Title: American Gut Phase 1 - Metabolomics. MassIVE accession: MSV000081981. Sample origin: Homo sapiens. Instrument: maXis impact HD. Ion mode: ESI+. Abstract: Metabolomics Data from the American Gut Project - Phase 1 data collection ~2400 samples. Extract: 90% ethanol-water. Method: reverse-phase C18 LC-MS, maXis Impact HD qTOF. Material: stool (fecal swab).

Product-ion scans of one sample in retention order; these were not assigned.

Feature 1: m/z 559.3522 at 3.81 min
89.060 , 1484; 90.064 , 341; 133.085 , 1884; 144.077 , 609; 197.114 , 678; 215.128 , 10000; 216.132 , 752; 221.136 , 434; 259.154 , 1113; 303.180 , 1379; 347.204 , 640; 523.312 , 1860; 524.317 , 1089; 541.323 , 2441; 542.321 , 709; 557.304 , 1310; 557.660 , 818; 559.354 , 1884

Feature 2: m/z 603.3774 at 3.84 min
89.058 , 953; 133.086 , 719; 177.112 , 558; 180.102 , 662; 197.116 , 343; 215.127 , 10000; 216.131 , 693; 241.145 , 386; 259.152 , 1311; 301.152 , 338; 303.177 , 1417; 347.207 , 502; 391.234 , 321; 419.228 , 364; 567.336 , 1470; 585.349 , 1743; 586.355 , 464; 603.374 , 2529

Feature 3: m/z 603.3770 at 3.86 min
89.060 , 1119; 125.096 , 310; 133.085 , 571; 197.121 , 684; 215.127 , 10000; 216.130 , 1620; 259.152 , 1461; 303.179 , 1226; 347.202 , 416; 391.237 , 452; 435.259 , 277; 479.285 , 297; 567.336 , 1787; 568.340 , 545; 585.348 , 1846; 586.352 , 652; 601.343 , 616; 603.378 , 2284

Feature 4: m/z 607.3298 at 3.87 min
133.087 , 453; 180.101 , 1687; 181.103 , 490; 277.097 , 192; 301.156 , 343; 303.169 , 1313; 304.169 , 404; 315.132 , 317; 317.151 , 309; 319.163 , 181; 357.188 , 185; 484.232 , 355; 587.229 , 200; 604.334 , 268; 604.374 , 381; 605.242 , 260; 605.296 , 211; 607.328 , 10000

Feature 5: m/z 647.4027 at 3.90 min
89.059 , 851; 133.083 , 1088; 177.113 , 665; 197.116 , 784; 198.123 , 433; 215.127 , 10000; 216.132 , 984; 241.142 , 426; 259.151 , 1381; 303.182 , 1159; 347.204 , 494; 435.257 , 351; 611.365 , 1581; 629.369 , 884; 630.375 , 361; 644.024 , 429; 644.308 , 369; 647.405 , 3472

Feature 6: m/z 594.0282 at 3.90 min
89.059 , 2805; 102.069 , 2485; 133.085 , 5747; 177.111 , 4299; 199.127 , 2225; 221.139 , 2668; 299.140 , 2408; 343.166 , 3779; 344.178 , 3018; 345.179 , 1769; 434.304 , 1967; 466.233 , 4634; 468.249 , 1936; 470.266 , 2256; 532.268 , 4268; 533.278 , 1539; 591.320 , 6221; 592.291 , 10000

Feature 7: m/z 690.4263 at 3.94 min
89.060 , 369; 125.095 , 275; 133.084 , 660; 215.127 , 10000; 216.131 , 857; 241.144 , 685; 259.155 , 1829; 303.184 , 909; 319.174 , 260; 347.214 , 447; 391.233 , 582; 556.612 , 249; 655.391 , 545; 656.406 , 338; 673.394 , 966; 674.403 , 338; 687.205 , 260; 690.429 , 9106

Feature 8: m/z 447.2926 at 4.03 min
131.088 , 403; 149.020 , 410; 156.100 , 1061; 161.129 , 1237; 193.049 , 790; 215.129 , 483; 237.073 , 1295; 255.205 , 1076; 259.161 , 454; 271.213 , 461; 273.220 , 1661; 427.239 , 893; 427.743 , 432; 428.315 , 2649; 429.313 , 637; 430.333 , 2773; 431.329 , 1295; 447.291 , 10000

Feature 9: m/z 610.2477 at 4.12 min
78.034 , 630; 106.029 , 2272; 124.039 , 5288; 131.086 , 486; 161.100 , 415; 166.087 , 1780; 180.101 , 3438; 181.103 , 453; 229.059 , 437; 291.169 , 1719; 301.154 , 724; 305.179 , 564; 355.260 , 641; 406.104 , 10000; 407.105 , 1719; 465.220 , 415; 607.320 , 1509; 608.315 , 580

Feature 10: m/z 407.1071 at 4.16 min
78.033 , 787; 106.028 , 5498; 107.032 , 316; 124.038 , 10000; 125.041 , 786; 229.061 , 419; 407.107 , 1609

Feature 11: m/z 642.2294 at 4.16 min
97.066 , 358; 106.029 , 951; 124.039 , 1766; 133.085 , 525; 180.104 , 420; 199.133 , 4385; 200.134 , 618; 229.062 , 358; 243.162 , 426; 287.190 , 469; 301.153 , 383; 322.071 , 389; 329.156 , 358; 341.170 , 370; 357.272 , 698; 406.105 , 10000; 407.113 , 537; 639.365 , 364

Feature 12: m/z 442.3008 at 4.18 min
113.064 , 331; 133.085 , 806; 135.118 , 376; 143.106 , 10000; 144.110 , 358; 151.072 , 358; 221.135 , 322; 226.102 , 430; 267.132 , 313; 275.176 , 475; 324.143 , 510; 357.126 , 358; 418.234 , 439; 425.270 , 3401; 426.288 , 465; 440.270 , 403; 440.309 , 403; 442.304 , 1844

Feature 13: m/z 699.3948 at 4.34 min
174.091 , 1017; 180.100 , 685; 192.101 , 670; 220.093 , 809; 252.123 , 685; 264.122 , 1133; 280.118 , 2998; 281.119 , 863; 282.133 , 3274; 303.174 , 793; 344.173 , 809; 347.192 , 925; 379.223 , 1996; 389.209 , 970; 405.199 , 2712; 407.218 , 10000; 408.220 , 1857; 409.219 , 994

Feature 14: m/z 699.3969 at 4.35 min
174.091 , 707; 192.095 , 851; 194.114 , 685; 208.096 , 440; 210.108 , 808; 252.122 , 808; 264.123 , 1775; 280.116 , 1487; 281.118 , 743; 282.135 , 1738; 335.194 , 721; 345.179 , 498; 347.196 , 815; 379.225 , 1053; 380.223 , 577; 407.218 , 10000; 408.219 , 844; 409.220 , 620

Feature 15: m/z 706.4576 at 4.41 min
89.055 , 1224; 133.087 , 3152; 143.105 , 10000; 175.105 , 1224; 215.089 , 1094; 221.117 , 964; 229.142 , 1172; 233.070 , 1042; 255.168 , 989; 309.195 , 1016; 375.221 , 1250; 646.764 , 1120; 659.358 , 1068; 680.841 , 1120; 687.388 , 1120; 689.433 , 1328; 704.910 , 1354; 706.466 , 7241

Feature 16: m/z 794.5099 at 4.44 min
93.065 , 950; 143.106 , 10000; 144.117 , 1003; 149.023 , 1135; 179.882 , 923; 193.046 , 1372; 247.131 , 1135; 280.166 , 1161; 287.929 , 1108; 316.172 , 923; 391.096 , 950; 429.117 , 1372; 457.048 , 976; 463.270 , 1003; 525.294 , 1029; 755.273 , 1082; 791.274 , 2428; 794.521 , 3799

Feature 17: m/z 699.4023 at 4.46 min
129.074 , 944; 147.114 , 1021; 174.090 , 2544; 177.113 , 809; 192.098 , 1310; 213.150 , 906; 222.112 , 1233; 264.124 , 1483; 280.116 , 3237; 282.133 , 6011; 379.230 , 1214; 405.217 , 1156; 407.214 , 10000; 408.221 , 3044; 409.225 , 1118; 540.232 , 1041; 595.356 , 1176; 696.398 , 1985

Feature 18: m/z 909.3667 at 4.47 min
133.083 , 1438; 167.118 , 1242; 255.113 , 1732; 302.164 , 1177; 325.180 , 2222; 333.201 , 1471; 379.299 , 1372; 386.098 , 1307; 465.218 , 1274; 493.320 , 1405; 605.302 , 1666; 634.323 , 1209; 662.067 , 1177; 747.245 , 1209; 886.091 , 1242; 905.422 , 1830; 907.484 , 1536; 909.373 , 10000

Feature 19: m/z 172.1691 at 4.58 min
153.096 , 1132; 172.169 , 10000

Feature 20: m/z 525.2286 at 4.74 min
80.053 , 1177; 89.060 , 1641; 124.088 , 1177; 135.115 , 1951; 180.106 , 1270; 181.158 , 1486; 187.147 , 1486; 203.141 , 2229; 208.135 , 1207; 241.178 , 1951; 330.126 , 1238; 405.182 , 2074; 465.206 , 1393; 495.409 , 1238; 515.212 , 1362; 522.344 , 3003; 523.280 , 1578; 525.233 , 10000

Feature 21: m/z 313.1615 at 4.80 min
105.070 , 784; 135.097 , 946; 147.116 , 730; 154.930 , 865; 191.134 , 865; 198.086 , 730; 209.091 , 865; 209.124 , 865; 209.165 , 784; 237.097 , 1405; 238.115 , 1649; 251.166 , 1135; 271.197 , 811; 279.232 , 784; 280.169 , 865; 296.153 , 838; 311.188 , 1783; 313.162 , 10000

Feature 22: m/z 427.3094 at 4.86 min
171.137 , 10000; 172.140 , 1261; 409.279 , 1655; 410.283 , 388

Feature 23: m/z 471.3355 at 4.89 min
89.059 , 342; 133.085 , 267; 171.137 , 10000; 172.140 , 1039; 453.305 , 1351; 454.308 , 352; 471.338 , 249

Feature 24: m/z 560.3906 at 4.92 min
89.059 , 456; 133.085 , 438; 171.137 , 10000; 172.141 , 1088; 177.112 , 256; 541.358 , 1921; 542.362 , 506; 558.385 , 4287; 560.389 , 264

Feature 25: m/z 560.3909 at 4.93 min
89.059 , 403; 133.085 , 641; 171.137 , 10000; 172.141 , 1035; 177.112 , 323; 541.359 , 2593; 542.363 , 729; 558.385 , 5986; 560.390 , 342

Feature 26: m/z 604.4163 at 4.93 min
89.059 , 532; 133.085 , 692; 171.137 , 10000; 172.141 , 1234; 177.111 , 322; 585.385 , 1732; 586.390 , 444; 602.412 , 5347; 604.415 , 313

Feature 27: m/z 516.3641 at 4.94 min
89.059 , 366; 133.085 , 465; 171.138 , 10000; 172.141 , 1048; 177.112 , 278; 303.217 , 242; 497.333 , 2062; 498.335 , 451; 514.359 , 2446

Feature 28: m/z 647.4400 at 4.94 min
89.059 , 700; 133.085 , 715; 171.137 , 10000; 172.140 , 1191; 177.110 , 331; 629.411 , 1930; 630.413 , 564; 631.420 , 203; 647.441 , 2827

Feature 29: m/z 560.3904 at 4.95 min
89.059 , 556; 133.085 , 467; 171.137 , 10000; 172.141 , 1199; 177.111 , 228; 541.358 , 1952; 542.361 , 482; 558.385 , 3879; 560.391 , 276

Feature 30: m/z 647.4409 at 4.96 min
89.059 , 604; 133.085 , 785; 171.137 , 10000; 172.141 , 984; 177.111 , 388; 303.215 , 246; 629.411 , 1988; 630.413 , 603; 647.441 , 3245

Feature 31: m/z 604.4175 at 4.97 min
89.059 , 530; 133.085 , 591; 171.137 , 10000; 172.141 , 1125; 177.112 , 227; 585.385 , 1654; 586.387 , 417; 602.410 , 5156; 604.419 , 363

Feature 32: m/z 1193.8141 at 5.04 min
413.266 , 10000; 414.270 , 2426; 415.271 , 405; 431.278 , 602; 803.544 , 3267; 804.546 , 1787; 805.548 , 409

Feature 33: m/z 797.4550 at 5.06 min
145.100 , 323; 199.144 , 394; 215.180 , 318; 309.256 , 3091; 310.259 , 694; 337.254 , 974; 355.263 , 3784; 356.267 , 883; 371.257 , 361; 373.273 , 5537; 374.276 , 1920; 391.284 , 10000; 392.286 , 3274; 408.312 , 6172; 409.312 , 1216; 411.252 , 779; 413.266 , 3223; 797.449 , 1847

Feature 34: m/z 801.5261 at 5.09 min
309.255 , 228; 355.264 , 233; 371.255 , 246; 372.262 , 450; 373.273 , 241; 391.284 , 961; 406.290 , 209; 408.311 , 442; 411.202 , 372; 411.250 , 10000; 412.255 , 3054; 413.264 , 2925; 414.268 , 947; 429.263 , 327; 797.447 , 361; 798.447 , 254; 799.512 , 629; 801.532 , 369

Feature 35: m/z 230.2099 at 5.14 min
86.098 , 769; 184.929 , 571; 187.921 , 593; 202.188 , 791; 202.217 , 4504; 211.145 , 593; 212.200 , 5210; 213.840 , 417; 214.852 , 396; 230.213 , 10000

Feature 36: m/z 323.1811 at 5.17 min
86.057 , 1616; 86.097 , 1179; 95.086 , 1346; 123.115 , 1346; 135.115 , 1212; 155.033 , 1179; 155.083 , 943; 163.145 , 1212; 171.138 , 1582; 211.026 , 943; 229.192 , 1044; 241.188 , 943; 252.927 , 909; 263.156 , 1818; 265.148 , 1448; 297.170 , 977; 321.178 , 1077; 323.181 , 10000

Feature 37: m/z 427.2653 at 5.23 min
85.101 , 316; 88.050 , 250; 95.084 , 263; 119.085 , 250; 123.119 , 237; 142.027 , 237; 216.061 , 224; 254.248 , 960; 285.242 , 10000; 286.246 , 1223; 287.256 , 355; 365.209 , 395; 393.280 , 256; 408.250 , 1268; 409.257 , 579; 410.268 , 243; 425.201 , 408; 427.263 , 427

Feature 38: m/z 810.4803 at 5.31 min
137.129 , 1162; 178.080 , 1536; 189.164 , 1272; 192.183 , 1206; 196.094 , 4758; 201.160 , 1228; 205.195 , 2742; 269.216 , 1162; 354.119 , 9517; 355.120 , 2588; 372.133 , 2172; 373.130 , 1228; 415.280 , 9692; 416.289 , 3728; 433.295 , 1798; 439.359 , 4956; 440.375 , 1470; 810.479 , 10000

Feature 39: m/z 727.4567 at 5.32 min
133.083 , 362; 269.218 , 207; 321.245 , 207; 323.258 , 440; 324.257 , 278; 339.251 , 340; 357.270 , 654; 358.283 , 818; 410.324 , 259; 413.266 , 282; 415.281 , 10000; 416.287 , 2129; 417.289 , 417; 433.290 , 1313; 434.296 , 560; 605.294 , 327; 665.342 , 217; 725.339 , 424

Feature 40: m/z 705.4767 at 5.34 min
147.117 , 259; 161.132 , 399; 195.141 , 207; 215.179 , 262; 229.195 , 293; 247.167 , 351; 263.201 , 216; 275.205 , 238; 337.250 , 451; 339.266 , 605; 355.264 , 1136; 356.266 , 354; 357.278 , 10000; 358.283 , 2539; 359.284 , 310; 373.274 , 931; 374.280 , 251; 375.289 , 784

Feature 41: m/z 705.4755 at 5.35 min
147.117 , 345; 149.134 , 243; 175.147 , 296; 215.178 , 430; 221.151 , 373; 247.169 , 367; 261.183 , 246; 321.253 , 248; 337.251 , 712; 339.268 , 717; 355.264 , 2529; 356.265 , 579; 357.278 , 10000; 358.283 , 2781; 359.286 , 374; 373.274 , 1946; 374.277 , 517; 375.288 , 822

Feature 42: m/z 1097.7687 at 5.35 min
161.132 , 219; 195.137 , 248; 215.178 , 365; 243.209 , 254; 261.186 , 219; 339.269 , 848; 340.273 , 231; 357.278 , 10000; 358.282 , 2499; 359.285 , 287; 375.290 , 887; 376.293 , 224; 785.593 , 3401; 786.597 , 1671; 787.599 , 442

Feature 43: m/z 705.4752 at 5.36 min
149.132 , 294; 161.132 , 304; 215.178 , 656; 221.154 , 297; 243.208 , 392; 247.168 , 375; 261.185 , 347; 337.250 , 936; 338.259 , 323; 339.269 , 969; 355.262 , 2695; 356.268 , 698; 357.278 , 10000; 358.282 , 2881; 359.285 , 598; 373.273 , 3359; 374.277 , 604; 375.288 , 1052

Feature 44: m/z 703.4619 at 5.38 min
135.114 , 472; 171.136 , 406; 195.138 , 480; 213.163 , 423; 215.180 , 406; 221.152 , 453; 235.170 , 434; 247.167 , 406; 337.251 , 1310; 338.252 , 409; 339.262 , 496; 355.261 , 4160; 356.263 , 1168; 357.278 , 10000; 358.282 , 2639; 373.273 , 4722; 374.274 , 1168; 375.286 , 973

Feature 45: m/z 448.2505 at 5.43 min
95.088 , 656; 109.101 , 723; 132.011 , 1328; 151.149 , 672; 157.100 , 689; 184.107 , 672; 311.254 , 874; 391.241 , 706; 402.241 , 1177; 403.127 , 638; 419.162 , 1580; 420.182 , 672; 421.136 , 1160; 423.164 , 790; 437.188 , 622; 444.157 , 1445; 446.263 , 924; 448.250 , 10000

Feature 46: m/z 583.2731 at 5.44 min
84.079 , 506; 89.058 , 875; 101.062 , 580; 159.119 , 653; 171.137 , 1497; 199.168 , 1243; 201.163 , 801; 401.224 , 474; 463.224 , 1149; 464.239 , 485; 469.172 , 485; 521.273 , 2023; 522.294 , 453; 523.249 , 2981; 524.250 , 611; 525.255 , 833; 581.292 , 6060; 583.275 , 10000

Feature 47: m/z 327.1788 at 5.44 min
83.008 , 867; 85.028 , 1003; 91.053 , 1273; 123.120 , 894; 149.132 , 1437; 165.160 , 1003; 169.104 , 840; 185.024 , 922; 199.041 , 1246; 207.177 , 975; 225.090 , 922; 229.198 , 813; 266.144 , 948; 267.167 , 813; 307.272 , 759; 320.326 , 759; 325.226 , 1003; 327.178 , 10000

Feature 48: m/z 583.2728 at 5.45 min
95.086 , 311; 165.088 , 311; 171.137 , 1689; 201.160 , 768; 261.189 , 474; 343.185 , 441; 401.236 , 316; 461.248 , 556; 462.252 , 540; 463.234 , 414; 521.273 , 1111; 522.268 , 561; 523.252 , 1270; 524.233 , 316; 546.361 , 420; 580.284 , 365; 581.292 , 7368; 583.275 , 10000

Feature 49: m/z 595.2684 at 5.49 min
89.059 , 779; 144.101 , 736; 185.091 , 757; 222.139 , 844; 283.204 , 866; 285.122 , 736; 415.207 , 866; 416.206 , 844; 435.759 , 801; 475.234 , 801; 535.137 , 757; 535.260 , 1472; 536.256 , 1299; 544.355 , 779; 584.870 , 779; 592.312 , 757; 593.273 , 1082; 595.274 , 10000

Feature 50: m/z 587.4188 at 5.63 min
89.058 , 349; 133.086 , 731; 199.169 , 10000; 200.171 , 1192; 569.391 , 1401; 570.395 , 399; 587.422 , 1194

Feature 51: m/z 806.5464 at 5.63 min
89.057 , 790; 103.042 , 384; 133.086 , 1047; 177.110 , 618; 178.087 , 384; 188.107 , 361; 199.169 , 10000; 200.172 , 1099; 311.695 , 269; 332.250 , 286; 335.210 , 298; 354.118 , 956; 371.160 , 326; 751.355 , 252; 789.522 , 464; 791.526 , 269; 803.441 , 258; 806.550 , 6289

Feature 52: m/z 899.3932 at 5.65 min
177.114 , 1899; 199.168 , 2200; 205.125 , 1466; 397.231 , 1766; 398.241 , 1633; 529.581 , 1566; 535.288 , 1400; 614.416 , 1433; 659.306 , 2000; 837.398 , 1633; 839.362 , 5234; 895.398 , 1400; 895.520 , 1899; 896.397 , 3066; 896.460 , 1666; 897.414 , 4368; 897.536 , 2067; 899.394 , 10000

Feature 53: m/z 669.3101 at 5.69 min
133.085 , 992; 159.112 , 574; 166.088 , 811; 177.111 , 774; 197.131 , 674; 227.178 , 2158; 228.182 , 738; 327.200 , 537; 341.206 , 619; 345.212 , 729; 489.237 , 847; 549.261 , 1075; 607.302 , 2231; 608.313 , 555; 609.284 , 1985; 610.299 , 638; 667.331 , 6367; 669.311 , 10000

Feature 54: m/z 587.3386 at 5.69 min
122.064 , 1873; 133.085 , 1813; 140.068 , 2822; 158.081 , 5601; 176.094 , 2690; 177.107 , 1174; 199.169 , 3240; 200.172 , 1189; 220.041 , 1100; 227.179 , 2837; 287.200 , 1842; 313.274 , 10000; 314.278 , 3716; 514.294 , 1174; 532.302 , 5229; 533.308 , 3076; 568.333 , 1189; 587.336 , 6108

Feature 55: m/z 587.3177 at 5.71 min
95.087 , 1157; 121.099 , 1301; 122.058 , 1870; 158.081 , 3005; 159.083 , 961; 176.093 , 3306; 177.095 , 795; 199.168 , 2046; 227.179 , 1715; 287.202 , 2532; 313.274 , 10000; 314.277 , 1643; 514.298 , 889; 532.301 , 6777; 533.304 , 1704; 568.322 , 1447; 569.390 , 950; 585.327 , 909

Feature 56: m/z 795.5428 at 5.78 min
177.115 , 408; 197.113 , 321; 216.060 , 538; 227.202 , 435; 313.270 , 1315; 454.292 , 2168; 455.297 , 440; 677.355 , 272; 694.477 , 261; 735.366 , 315; 737.374 , 272; 791.594 , 402; 792.577 , 353; 793.319 , 261; 793.393 , 283; 793.480 , 381; 793.945 , 353; 795.548 , 10000

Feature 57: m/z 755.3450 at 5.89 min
131.084 , 428; 173.131 , 500; 253.191 , 1038; 297.239 , 476; 455.236 , 500; 515.268 , 408; 575.283 , 1028; 633.321 , 461; 635.300 , 726; 636.315 , 485; 693.358 , 581; 695.327 , 1437; 696.328 , 903; 697.330 , 461; 751.392 , 659; 753.374 , 1692; 753.497 , 2037; 755.347 , 10000

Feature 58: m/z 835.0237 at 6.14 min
87.043 , 829; 89.059 , 3630; 133.085 , 4214; 165.090 , 649; 166.089 , 652; 175.096 , 458; 177.110 , 2255; 221.137 , 840; 227.200 , 10000; 228.206 , 1359; 243.153 , 614; 247.206 , 1533; 265.164 , 678; 291.231 , 1515; 451.231 , 559; 832.546 , 4421; 833.050 , 3594; 835.025 , 8330

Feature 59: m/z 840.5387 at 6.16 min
133.085 , 138; 227.200 , 481; 228.204 , 283; 639.358 , 270; 836.585 , 361; 837.505 , 587; 838.004 , 531; 838.513 , 247; 840.539 , 10000

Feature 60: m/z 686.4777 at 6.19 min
89.059 , 678; 133.085 , 792; 177.111 , 507; 227.200 , 10000; 228.203 , 1405; 359.278 , 247; 686.479 , 489

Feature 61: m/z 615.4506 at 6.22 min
89.060 , 479; 133.085 , 566; 177.111 , 311; 227.200 , 10000; 228.204 , 1511; 597.421 , 1656; 598.424 , 551; 615.451 , 1654

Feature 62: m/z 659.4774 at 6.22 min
89.059 , 509; 133.085 , 628; 177.111 , 281; 227.200 , 10000; 228.204 , 1544; 641.448 , 1097; 642.451 , 391; 659.479 , 1824

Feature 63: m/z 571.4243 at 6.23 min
89.059 , 380; 133.085 , 422; 177.112 , 217; 227.200 , 10000; 228.203 , 1478; 553.395 , 1456; 554.397 , 488; 571.426 , 867

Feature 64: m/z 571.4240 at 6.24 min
89.059 , 395; 133.085 , 403; 177.112 , 255; 227.200 , 10000; 228.203 , 1593; 553.394 , 1591; 554.398 , 540; 571.424 , 1029

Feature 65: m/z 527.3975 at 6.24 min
89.059 , 246; 133.085 , 298; 227.200 , 10000; 228.204 , 1506; 509.368 , 1660; 510.372 , 502; 527.397 , 487

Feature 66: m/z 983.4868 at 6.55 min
135.115 , 473; 197.134 , 543; 199.148 , 529; 683.375 , 1183; 684.384 , 995; 743.406 , 953; 802.453 , 494; 803.418 , 1685; 862.462 , 598; 863.460 , 884; 921.484 , 536; 923.480 , 849; 925.464 , 508; 979.489 , 626; 980.492 , 494; 981.506 , 4675; 981.632 , 1984; 983.486 , 10000

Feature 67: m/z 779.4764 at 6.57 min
173.131 , 213; 184.071 , 187; 185.137 , 190; 227.199 , 885; 228.206 , 577; 229.208 , 206; 265.167 , 197; 325.269 , 346; 485.362 , 295; 547.977 , 190; 723.393 , 517; 758.494 , 213; 775.521 , 1057; 775.976 , 181; 776.491 , 333; 776.537 , 635; 777.492 , 1254; 779.477 , 10000

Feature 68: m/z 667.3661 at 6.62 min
89.059 , 523; 133.087 , 538; 177.114 , 458; 205.107 , 483; 227.200 , 10000; 228.212 , 468; 255.232 , 433; 325.276 , 1757; 326.291 , 448; 487.308 , 707; 547.321 , 1016; 553.244 , 393; 607.347 , 1493; 608.350 , 901; 664.378 , 408; 664.447 , 498; 665.392 , 2345; 667.368 , 9751

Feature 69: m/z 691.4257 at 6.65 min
93.072 , 145; 133.086 , 235; 177.108 , 242; 227.198 , 445; 228.202 , 334; 247.201 , 174; 259.208 , 140; 283.255 , 154; 307.264 , 217; 321.239 , 212; 325.276 , 303; 617.395 , 219; 687.929 , 165; 688.461 , 447; 689.089 , 135; 689.376 , 203; 689.439 , 553; 691.427 , 10000

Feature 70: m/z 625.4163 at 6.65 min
227.200 , 1896; 228.202 , 306; 243.941 , 238; 245.938 , 461; 247.932 , 311; 274.929 , 207; 289.941 , 243; 291.936 , 203; 331.952 , 408; 393.968 , 470; 413.975 , 217; 455.985 , 334; 475.993 , 383; 477.989 , 362; 540.004 , 844; 558.017 , 354; 622.028 , 10000; 623.031 , 2316

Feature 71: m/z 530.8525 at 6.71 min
89.059 , 1606; 109.102 , 295; 133.087 , 486; 177.114 , 219; 231.211 , 267; 232.128 , 380; 255.232 , 10000; 256.236 , 2261; 257.240 , 219; 275.115 , 287; 276.154 , 303; 316.220 , 235; 417.231 , 251; 437.233 , 247; 457.278 , 1436; 522.338 , 777; 522.847 , 514; 529.297 , 8667

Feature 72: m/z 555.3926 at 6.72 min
95.084 , 207; 133.086 , 422; 227.200 , 10000; 228.203 , 1730; 255.231 , 1271; 509.373 , 353; 553.289 , 295; 553.331 , 345; 555.396 , 909

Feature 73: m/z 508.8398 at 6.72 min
89.060 , 986; 133.084 , 808; 177.113 , 390; 211.206 , 384; 221.140 , 201; 227.199 , 10000; 228.203 , 1704; 232.131 , 296; 255.231 , 9253; 256.234 , 1667; 465.341 , 369; 500.326 , 537; 500.826 , 300; 501.334 , 243; 507.288 , 833; 508.839 , 592

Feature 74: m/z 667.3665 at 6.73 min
89.058 , 515; 133.084 , 631; 177.109 , 497; 188.100 , 415; 227.200 , 753; 325.275 , 519; 374.268 , 346; 487.301 , 960; 547.325 , 1254; 548.345 , 350; 605.362 , 692; 607.347 , 2820; 608.352 , 493; 664.434 , 981; 665.096 , 605; 665.405 , 1595; 665.763 , 367; 667.367 , 10000
